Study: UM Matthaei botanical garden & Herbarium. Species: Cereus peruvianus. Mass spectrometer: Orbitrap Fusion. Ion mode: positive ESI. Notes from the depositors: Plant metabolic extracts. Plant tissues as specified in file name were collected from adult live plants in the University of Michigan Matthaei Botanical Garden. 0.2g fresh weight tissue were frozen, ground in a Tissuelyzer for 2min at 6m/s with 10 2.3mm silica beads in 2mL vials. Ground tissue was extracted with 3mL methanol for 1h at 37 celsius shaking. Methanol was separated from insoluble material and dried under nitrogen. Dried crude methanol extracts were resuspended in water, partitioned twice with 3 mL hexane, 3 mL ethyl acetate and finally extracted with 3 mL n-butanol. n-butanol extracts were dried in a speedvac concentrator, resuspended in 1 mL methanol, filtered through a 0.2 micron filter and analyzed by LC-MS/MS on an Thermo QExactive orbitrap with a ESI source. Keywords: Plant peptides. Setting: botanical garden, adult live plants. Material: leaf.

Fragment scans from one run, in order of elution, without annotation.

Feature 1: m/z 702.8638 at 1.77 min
m/z 226.9513   100, 362.9259   18, 158.9641   17, 90.9771   9, 430.9136   6, 294.9395   5.

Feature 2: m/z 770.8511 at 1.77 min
m/z 226.9513   100, 362.9262   25, 158.9641   16, 430.9134   11, 90.9771   10, 294.9393   5.

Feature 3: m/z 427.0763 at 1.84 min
m/z 261.0278   100, 279.0385   53, 321.0493   37, 291.0387   19, 427.0757   19, 243.0173   18, 265.0226   18, 189.0067   11, 219.0171   11, 273.0280   11.

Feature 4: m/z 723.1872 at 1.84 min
m/z 441.0913   100, 399.0809   51, 261.0276   49, 381.0696   49, 321.0496   45, 279.0380   22, 351.0597   13, 291.0392   13, 333.0495   10.

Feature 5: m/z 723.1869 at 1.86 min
m/z 441.0910   100, 399.0808   54, 381.0705   50, 261.0284   42, 321.0487   40, 279.0394   18, 291.0386   15, 351.0600   11, 333.0504   8, 219.0164   6.

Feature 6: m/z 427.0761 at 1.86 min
m/z 261.0280   100, 279.0387   50, 321.0497   33, 291.0380   21, 427.0760   19, 219.0175   16, 243.0170   16, 265.0247   15, 201.0072   14, 170.9964   12.

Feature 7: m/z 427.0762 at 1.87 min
m/z 261.0280   100, 279.0382   55, 321.0486   38, 427.0777   21, 243.0182   19, 291.0374   14, 265.0230   14, 189.0074   13, 219.0174   12, 273.0281   12.

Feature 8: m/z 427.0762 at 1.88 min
m/z 261.0281   100, 279.0390   45, 321.0497   36, 291.0390   22, 243.0184   18, 427.0747   15, 265.0235   14, 219.0177   11, 333.0498   10, 273.0291   9.

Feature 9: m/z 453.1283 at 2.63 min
m/z 279.0750   100, 453.1282   26, 297.0849   20, 347.1012   19, 425.1326   19, 333.0859   18, 407.1213   17, 261.0633   10, 349.1180   6, 371.1029   6.

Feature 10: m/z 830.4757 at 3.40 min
m/z 209.1535   100, 336.3462   13, 227.1643   11, 336.3049   10, 191.1429   8, 745.9623   8, 371.2048   7, 177.1578   6, 323.8625   6, 163.1490   6.

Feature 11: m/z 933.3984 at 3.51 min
m/z 287.1389   100, 317.0656   62, 305.1497   37, 270.1135   13, 432.1932   10, 463.1233   10, 573.2714   10, 85.0291   10, 336.3784   7, 531.2606   7.

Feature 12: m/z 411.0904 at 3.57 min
m/z 411.0877   100, 235.0584   13, 388.7876   6, 234.0652   6.

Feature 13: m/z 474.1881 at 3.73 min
m/z 335.1234   100, 271.1073   31, 289.1181   25, 305.1133   21, 287.1021   18, 317.1128   15, 299.1030   14, 281.0934   4.

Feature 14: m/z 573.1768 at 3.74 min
m/z 324.0757   100, 278.0697   44, 306.0651   35, 573.1736   20, 260.0587   8, 336.3994   5, 116.8405   4.

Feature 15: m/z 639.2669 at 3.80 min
m/z 305.1491   100, 335.1234   37, 208.0967   20, 287.1391   19, 98.0602   18, 304.1408   12, 209.1054   11, 305.1148   7, 639.2597   6, 271.1085   5.

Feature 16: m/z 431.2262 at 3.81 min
m/z 431.2208   100, 401.2143   10, 236.0326   8, 85.0288   7, 216.1398   7, 329.1542   6, 169.9795   6, 182.0932   6, 53.0076   5.

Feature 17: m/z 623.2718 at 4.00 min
m/z 319.1289   100, 301.1187   35, 337.1376   24, 287.1399   11, 252.9788   5, 529.0051   5, 210.0325   5.

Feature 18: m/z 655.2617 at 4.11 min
m/z 335.1234   100, 140.0706   24, 289.1183   22, 318.1212   22, 271.1076   21, 317.1124   21, 299.1024   14, 287.1044   14, 305.1134   13, 321.1448   11.

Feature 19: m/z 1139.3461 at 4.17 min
m/z 317.0654   100, 207.0651   79, 463.1232   20, 175.0388   9, 369.1176   7, 351.1074   4.

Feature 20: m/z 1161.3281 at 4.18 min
m/z 699.2093   100, 1161.3269   99, 1015.2714   76, 336.4040   9, 459.5040   6, 105.9122   6.

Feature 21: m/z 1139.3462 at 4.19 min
m/z 317.0654   100, 207.0651   81, 463.1230   18, 175.0390   8, 369.1188   7.

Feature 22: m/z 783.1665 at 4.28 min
m/z 323.0441   100, 411.0593   64, 393.0506   39, 347.0447   25, 429.0710   24, 783.1660   21, 331.0494   20, 289.0229   18, 765.1503   16, 305.0338   15.

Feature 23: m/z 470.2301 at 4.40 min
m/z 313.1549   100, 204.1017   100, 208.0965   95, 263.1380   61, 121.0648   24, 333.1453   24, 246.1118   22, 287.1390   18, 126.0550   18, 140.0706   11.

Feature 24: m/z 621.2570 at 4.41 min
m/z 319.1287   100, 301.1181   59, 285.1234   22, 337.1390   13, 259.1074   7, 335.1241   5.

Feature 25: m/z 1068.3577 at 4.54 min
m/z 177.0545   100, 167.0338   38, 291.0861   36, 557.1655   25, 97.0288   23, 245.0806   13, 309.0970   7, 203.0703   7, 145.0284   6, 273.0758   6.

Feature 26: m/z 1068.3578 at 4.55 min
m/z 177.0545   100, 291.0860   42, 167.0338   42, 557.1649   27, 97.0288   23, 245.0805   13, 309.0953   9, 203.0697   7, 273.0757   7, 145.0282   7.

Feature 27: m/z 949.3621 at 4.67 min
m/z 460.1762   100, 650.2228   75, 812.2768   69, 201.0546   58, 364.1180   48, 488.1711   47, 622.2325   24, 323.0891   23, 121.0651   20, 784.2773   16.

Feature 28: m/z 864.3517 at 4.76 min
m/z 341.1595   100, 227.1279   50, 323.1494   42, 97.0288   39, 305.1383   35, 209.1174   22, 359.1704   21, 287.1268   20, 169.0859   19, 191.1066   16.

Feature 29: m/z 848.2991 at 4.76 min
m/z 177.0546   100, 167.0340   54, 325.1071   39, 97.0289   37, 245.0813   30, 355.1162   25, 201.0543   24, 291.0870   24, 137.0598   21, 175.0390   16.

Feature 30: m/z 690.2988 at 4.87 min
m/z 97.0289   100, 341.1593   100, 227.1280   79, 169.0859   43, 191.1068   39, 287.1269   38, 259.1327   37, 305.1363   37, 323.1484   36, 209.1170   36.

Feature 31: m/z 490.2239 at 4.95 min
m/z 490.2213   100, 472.2115   61, 352.1537   11, 121.0648   9, 92.9666   5.

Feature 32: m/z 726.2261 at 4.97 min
m/z 177.0547   100, 291.0862   46, 167.0339   43, 97.0290   36, 245.0804   22, 707.9133   7, 672.8923   7, 549.4166   7, 338.0262   6, 465.8174   6.

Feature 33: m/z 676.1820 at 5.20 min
m/z 148.0757   100, 596.2218   12, 434.1708   11, 416.1611   9, 269.0927   4, 150.0553   4.

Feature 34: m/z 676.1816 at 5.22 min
m/z 148.0755   100, 434.1705   12, 596.2230   11, 416.1606   7, 268.8191   4, 230.9913   4.

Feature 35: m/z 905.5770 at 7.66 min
m/z 627.2802   100, 905.5772   76, 567.2597   52, 626.2731   45, 595.2535   5.

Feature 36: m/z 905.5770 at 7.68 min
m/z 627.2805   100, 905.5770   89, 567.2601   60, 626.2729   52.

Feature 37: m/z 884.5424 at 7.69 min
m/z 884.5425   100, 545.2177   32, 605.2390   30, 606.2458   28, 607.2537   20, 547.2341   18, 533.2162   18, 608.2578   16, 548.2358   11, 534.2251   7.

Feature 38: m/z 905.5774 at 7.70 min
m/z 627.2806   100, 905.5767   77, 567.2607   55, 626.2725   47, 595.2537   6.

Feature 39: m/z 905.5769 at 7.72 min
m/z 627.2809   100, 905.5770   78, 567.2590   55, 626.2717   46.

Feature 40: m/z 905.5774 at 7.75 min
m/z 627.2805   100, 905.5769   61, 567.2599   56, 626.2720   42, 595.2587   5.

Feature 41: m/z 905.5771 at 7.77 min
m/z 627.2810   100, 905.5775   78, 567.2600   58, 626.2727   52.

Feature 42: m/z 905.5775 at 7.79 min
m/z 627.2806   100, 905.5768   73, 567.2596   58, 626.2728   44, 595.2542   4.

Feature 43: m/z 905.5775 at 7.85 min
m/z 627.2808   100, 905.5775   81, 567.2595   57, 626.2726   51, 595.2580   5.

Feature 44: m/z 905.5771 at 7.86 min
m/z 627.2809   100, 905.5775   74, 567.2600   59, 626.2728   45, 595.2512   5.

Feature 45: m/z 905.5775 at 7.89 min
m/z 627.2808   100, 905.5763   73, 567.2600   50, 626.2729   46, 595.2551   5.

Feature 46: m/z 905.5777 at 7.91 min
m/z 627.2808   100, 905.5770   70, 567.2596   50, 626.2729   41, 595.2582   5.

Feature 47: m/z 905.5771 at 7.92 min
m/z 627.2806   100, 905.5772   75, 567.2596   51, 626.2732   40.

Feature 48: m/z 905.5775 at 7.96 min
m/z 627.2808   100, 905.5773   69, 567.2599   55, 626.2725   43, 595.2540   6.

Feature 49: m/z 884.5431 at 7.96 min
m/z 884.5430   100, 605.2389   30, 545.2183   27, 606.2463   23, 533.2166   16, 547.2336   13, 607.2541   9, 608.2585   7, 534.2219   7, 852.5175   6.

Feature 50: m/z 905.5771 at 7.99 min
m/z 627.2805   100, 905.5765   71, 567.2594   55, 626.2723   48, 595.2570   5.

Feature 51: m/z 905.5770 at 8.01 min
m/z 627.2806   100, 905.5765   69, 567.2598   51, 626.2723   45, 595.2550   5.

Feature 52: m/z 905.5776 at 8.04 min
m/z 627.2808   100, 905.5759   74, 567.2596   53, 626.2727   45, 595.2551   5.

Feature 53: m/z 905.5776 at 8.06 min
m/z 627.2808   100, 905.5767   72, 567.2597   53, 626.2725   43.

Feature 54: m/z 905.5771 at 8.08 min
m/z 627.2808   100, 905.5769   88, 567.2601   49, 626.2735   40.

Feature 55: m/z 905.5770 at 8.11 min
m/z 627.2803   100, 905.5763   77, 567.2597   51, 626.2722   40, 595.2540   6.

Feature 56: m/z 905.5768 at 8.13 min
m/z 627.2809   100, 905.5772   73, 567.2596   57, 626.2729   48, 595.2565   6, 609.2683   4.

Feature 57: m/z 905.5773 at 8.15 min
m/z 627.2807   100, 905.5781   75, 567.2604   52, 626.2733   43, 595.2570   7, 609.2617   5.

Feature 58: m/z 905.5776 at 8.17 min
m/z 627.2807   100, 905.5766   81, 567.2595   48, 626.2719   41.

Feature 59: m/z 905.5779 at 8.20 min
m/z 627.2806   100, 905.5769   76, 567.2599   49, 626.2729   40, 609.2634   5, 595.2519   4.

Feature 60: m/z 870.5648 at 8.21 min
m/z 870.5637   100, 592.2675   22, 519.2389   11, 531.2399   10, 591.2606   9, 593.2746   9, 520.2466   8, 533.2540   7, 594.2795   6, 548.2772   4.

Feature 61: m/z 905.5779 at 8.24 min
m/z 627.2802   100, 905.5784   84, 567.2601   56, 626.2729   42, 595.2562   8, 609.2654   5, 553.2232   5.

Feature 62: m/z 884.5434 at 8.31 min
m/z 884.5438   100, 545.2180   33, 605.2391   33, 606.2463   27, 533.2157   17, 547.2338   14, 607.2524   9, 534.2239   8, 852.5184   7, 562.2572   7.

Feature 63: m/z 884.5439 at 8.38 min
m/z 884.5436   100, 545.2181   31, 605.2392   30, 606.2463   23, 533.2162   15, 547.2341   12, 607.2537   9, 608.2579   7, 534.2222   7, 562.2560   6.

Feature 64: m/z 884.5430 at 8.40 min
m/z 884.5436   100, 605.2388   32, 545.2179   31, 606.2460   26, 533.2161   17, 547.2336   13, 607.2533   11, 608.2580   8, 534.2234   7, 548.2370   7.

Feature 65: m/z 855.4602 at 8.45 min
m/z 855.4590   100, 577.2352   85, 599.2195   73, 282.9799   31, 300.9913   18, 595.2454   15, 313.2737   13, 335.2576   12, 317.1805   9, 617.2270   8.
